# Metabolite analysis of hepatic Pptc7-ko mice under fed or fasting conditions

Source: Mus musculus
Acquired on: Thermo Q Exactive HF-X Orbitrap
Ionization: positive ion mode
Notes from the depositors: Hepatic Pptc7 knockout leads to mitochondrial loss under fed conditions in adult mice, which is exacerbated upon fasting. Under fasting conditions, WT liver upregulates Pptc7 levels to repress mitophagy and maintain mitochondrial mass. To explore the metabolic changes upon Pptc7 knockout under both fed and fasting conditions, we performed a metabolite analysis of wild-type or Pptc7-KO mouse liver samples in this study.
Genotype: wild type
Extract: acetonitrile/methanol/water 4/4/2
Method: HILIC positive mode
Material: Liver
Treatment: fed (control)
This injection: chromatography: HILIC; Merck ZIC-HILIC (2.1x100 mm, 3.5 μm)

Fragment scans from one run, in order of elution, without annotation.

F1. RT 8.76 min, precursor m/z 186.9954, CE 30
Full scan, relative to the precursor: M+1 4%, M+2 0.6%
S >33% | 104.9928

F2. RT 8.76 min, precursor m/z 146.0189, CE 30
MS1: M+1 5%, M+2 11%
S >33% | 79.9974	108.3235	131.6961	83.3943	107.2806	63.5373	85.6025	139.6570

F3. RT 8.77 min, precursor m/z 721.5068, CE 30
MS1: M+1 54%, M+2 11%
S >33% | 59.0612

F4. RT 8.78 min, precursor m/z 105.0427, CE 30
S >33% | 61.0848	60.0814	52.9241	71.9093

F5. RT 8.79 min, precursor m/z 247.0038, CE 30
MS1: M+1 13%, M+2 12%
S >33% | 104.9928
M 8-33% | 124.0872

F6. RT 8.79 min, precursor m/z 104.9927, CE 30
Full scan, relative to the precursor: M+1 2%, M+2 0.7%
S >33% | 61.0849	79.3034	50.7315	68.1849	68.5072	68.5095	65.5012	95.6986	73.4075	77.5128	64.2356	53.7760

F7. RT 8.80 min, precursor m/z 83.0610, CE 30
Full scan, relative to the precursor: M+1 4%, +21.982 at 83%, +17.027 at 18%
S >33% | 83.0610
W <8% | 56.0503

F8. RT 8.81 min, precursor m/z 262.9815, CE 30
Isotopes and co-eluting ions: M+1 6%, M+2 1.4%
S >33% | 104.9928

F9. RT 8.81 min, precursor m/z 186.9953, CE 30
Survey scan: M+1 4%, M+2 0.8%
S >33% | 104.9928

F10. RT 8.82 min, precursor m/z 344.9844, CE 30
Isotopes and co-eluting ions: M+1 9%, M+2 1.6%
S >33% | 104.9928
M 8-33% | 262.9815
W <8% | 180.9784

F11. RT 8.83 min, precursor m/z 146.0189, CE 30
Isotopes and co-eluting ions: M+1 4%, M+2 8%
S >33% | 83.0391	111.6317	126.7893	52.0263	73.2884	69.5931

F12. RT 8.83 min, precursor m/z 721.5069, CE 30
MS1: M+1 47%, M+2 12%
S >33% | 59.0612
